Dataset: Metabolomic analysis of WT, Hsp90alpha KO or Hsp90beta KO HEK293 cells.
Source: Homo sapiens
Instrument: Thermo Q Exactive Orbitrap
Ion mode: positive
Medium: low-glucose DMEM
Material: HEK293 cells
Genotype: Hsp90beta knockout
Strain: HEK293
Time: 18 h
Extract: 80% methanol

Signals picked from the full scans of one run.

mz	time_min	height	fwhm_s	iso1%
205.108	19.63	5.1e4	7	-
144.138	19.63	4.9e4	20	-
158.045	19.63	4.7e4	15	-
157.145	19.63	4.5e4	6	-
127.039	19.63	4.3e4	7	-
115.050	19.65	3.5e5	13	-
76.039	19.65	2.4e5	13	-
158.092	19.65	2.3e5	12	-
103.050	19.65	2.1e5	13	-
173.140	19.65	2.1e5	11	-
176.093	19.65	2.0e5	12	-
148.087	19.65	1.9e5	12	-
118.050	19.65	1.9e5	13	-
141.091	19.65	1.8e5	23	-
171.160	19.65	1.8e5	10	-
139.087	19.65	1.7e5	12	-
100.050	19.65	1.7e5	13	-
171.076	19.65	1.6e5	13	-
116.107	19.65	1.6e5	12	-
157.097	19.65	1.6e5	12	-
100.087	19.65	1.5e5	11	-
127.098	19.65	1.5e5	11	-
156.149	19.65	1.5e5	12	-
88.039	19.65	1.3e5	13	-
193.108	19.65	1.2e5	12	-
220.119	19.65	1.0e5	12	-
219.135	19.65	9.9e4	10	-
172.072	19.65	9.4e4	15	-
173.092	19.65	9.2e4	13	-
132.113	19.65	9.2e4	10	-
185.103	19.65	9.0e4	11	-
160.060	19.65	8.5e4	15	-
192.088	19.65	8.2e4	13	-
105.066	19.65	7.7e4	10	-
174.112	19.65	7.6e4	13	-
187.037	19.65	7.6e4	19	-
201.066	19.65	7.4e4	27	-
135.055	19.65	7.3e4	12	-
218.103	19.65	7.2e4	13	-
166.061	19.65	7.2e4	13	-
160.071	19.65	7.2e4	13	-
239.114	19.65	7.2e4	11	-
143.045	19.65	7.1e4	10	-
194.092	19.65	7.1e4	13	-
221.103	19.65	6.9e4	11	-
73.040	19.65	6.7e4	10	-
187.071	19.65	6.5e4	8	-
158.996	19.65	6.4e4	12	-
195.160	19.65	6.4e4	8	-
157.072	19.65	6.1e4	10	-
149.071	19.65	6.0e4	13	-
216.196	19.65	5.8e4	15	-
118.061	19.65	5.8e4	6	-
212.103	19.65	5.3e4	12	-
98.096	19.65	4.9e4	8	-
121.063	19.65	4.7e4	8	-
82.029	19.65	4.0e4	13	-
130.086	19.67	3.4e5	13	-
391.284	19.67	3.4e5	28	-
114.055	19.67	3.3e5	13	-
195.088	19.67	3.2e5	20	-
124.051	19.67	3.2e5	13	-
165.077	19.67	3.1e5	15	-
127.050	19.67	3.0e5	12	-
168.077	19.67	3.0e5	13	-
155.081	19.67	3.0e5	13	-
144.077	19.67	3.0e5	13	-
109.076	19.67	2.9e5	13	-
170.092	19.67	2.8e5	12	-
157.061	19.67	2.8e5	13	-
166.097	19.67	2.7e5	13	-
149.095	19.67	2.6e5	10	-
134.071	19.67	2.6e5	13	-
131.081	19.67	2.6e5	13	-
116.082	19.67	2.5e5	12	-
182.092	19.67	2.5e5	13	-
199.169	19.67	2.5e5	13	-
171.149	19.67	2.1e5	34	-
141.077	19.67	2.1e5	11	-
144.102	19.67	2.1e5	12	-
154.061	19.67	2.1e5	12	-
135.066	19.67	2.1e5	11	-
159.076	19.67	2.0e5	13	-
144.065	19.67	2.0e5	16	-
97.040	19.67	2.0e5	13	-
86.084	19.67	1.9e5	11	-
137.071	19.67	1.9e5	12	-
98.060	19.67	1.8e5	12	-
72.081	19.67	1.8e5	13	-
164.082	19.67	1.8e5	12	-
72.044	19.67	1.8e5	12	-
220.083	19.67	1.8e5	13	-
112.050	19.67	1.8e5	13	-
73.076	19.67	1.7e5	11	-
102.066	19.67	1.7e5	11	-
180.077	19.67	1.6e5	12	-
133.061	19.67	1.6e5	13	-
175.098	19.67	1.6e5	12	-
168.113	19.67	1.5e5	11	-
197.103	19.67	1.5e5	12	-
108.055	19.67	1.4e5	12	-
191.093	19.67	1.4e5	12	-
124.039	19.67	1.4e5	13	-
183.088	19.67	1.4e5	12	-
185.092	19.67	1.4e5	13	-
70.065	19.67	1.4e5	11	-
145.061	19.67	1.4e5	13	-
194.103	19.67	1.3e5	13	-
204.045	19.67	1.2e5	22	-
107.070	19.67	1.2e5	24	-
136.051	19.67	1.1e5	15	-
262.906	19.67	1.1e5	20	-
120.056	19.67	1.1e5	11	-
327.008	19.67	1.1e5	35	-
158.012	19.67	1.0e5	17	-
174.076	19.67	9.6e4	13	-
181.072	19.67	9.4e4	15	-
171.087	19.67	9.4e4	11	-
182.103	19.67	9.2e4	11	-
129.054	19.67	9.2e4	15	-
156.065	19.67	9.2e4	13	-
157.122	19.67	9.2e4	13	-
160.097	19.67	9.1e4	15	-
141.102	19.67	9.0e4	15	-
198.087	19.67	8.8e4	12	-
209.103	19.67	8.8e4	12	-
157.086	19.67	8.6e4	13	-
180.088	19.67	8.5e4	12	-
167.081	19.67	8.5e4	12	-
112.039	19.67	8.4e4	12	-
233.151	19.67	8.4e4	10	-
142.050	19.67	7.8e4	15	-
178.098	19.67	7.6e4	12	-
204.087	19.67	7.6e4	13	-
170.081	19.67	7.5e4	23	-
126.022	19.67	7.5e4	13	-
100.112	19.67	7.5e4	12	-
196.108	19.67	7.4e4	12	-
220.155	19.67	7.3e4	10	-
234.956	19.67	7.2e4	11	-
207.087	19.67	7.0e4	12	-
404.235	19.67	6.6e4	28	-
104.992	19.67	6.6e4	22	-
169.061	19.67	6.5e4	12	-
234.098	19.67	6.5e4	13	-
199.071	19.67	6.2e4	13	-
174.087	19.67	6.1e4	13	-
189.113	19.67	6.0e4	11	-
143.093	19.67	6.0e4	8	-
161.092	19.67	6.0e4	13	-
82.065	19.67	6.0e4	10	-
238.129	19.67	5.9e4	10	-
222.098	19.67	5.9e4	13	-
185.153	19.67	5.9e4	13	-
232.118	19.67	5.8e4	13	-
187.097	19.67	5.7e4	13	-
223.990	19.67	5.3e4	12	-
213.148	19.67	5.2e4	6	-
234.077	19.67	5.0e4	15	-
159.101	19.67	4.8e4	15	-
136.076	19.69	1.5e5	20	-
127.061	19.69	1.0e5	13	-
146.081	19.69	1.0e5	13	-
215.016	19.69	8.1e4	31	-
197.154	19.69	7.8e4	13	-
169.097	19.69	7.1e4	13	-
139.112	19.69	6.6e4	12	-
172.097	19.69	5.9e4	20	-
242.984	19.69	5.8e4	7	-
200.092	19.69	5.4e4	13	-
108.044	19.69	5.3e4	13	-
147.113	19.71	2.4e5	24	-
80.049	19.71	1.7e5	20	-
240.925	19.71	1.2e5	20	-
164.930	19.71	1.1e5	13	-
144.024	19.71	8.6e4	20	-
138.055	19.71	8.4e4	17	-
155.106	19.71	6.8e4	22	-
236.113	19.71	5.6e4	23	-
199.001	19.74	1.8e5	13	-
158.117	19.74	1.4e5	11	-
213.098	19.74	7.1e4	13	-
200.996	19.74	5.9e4	13	-
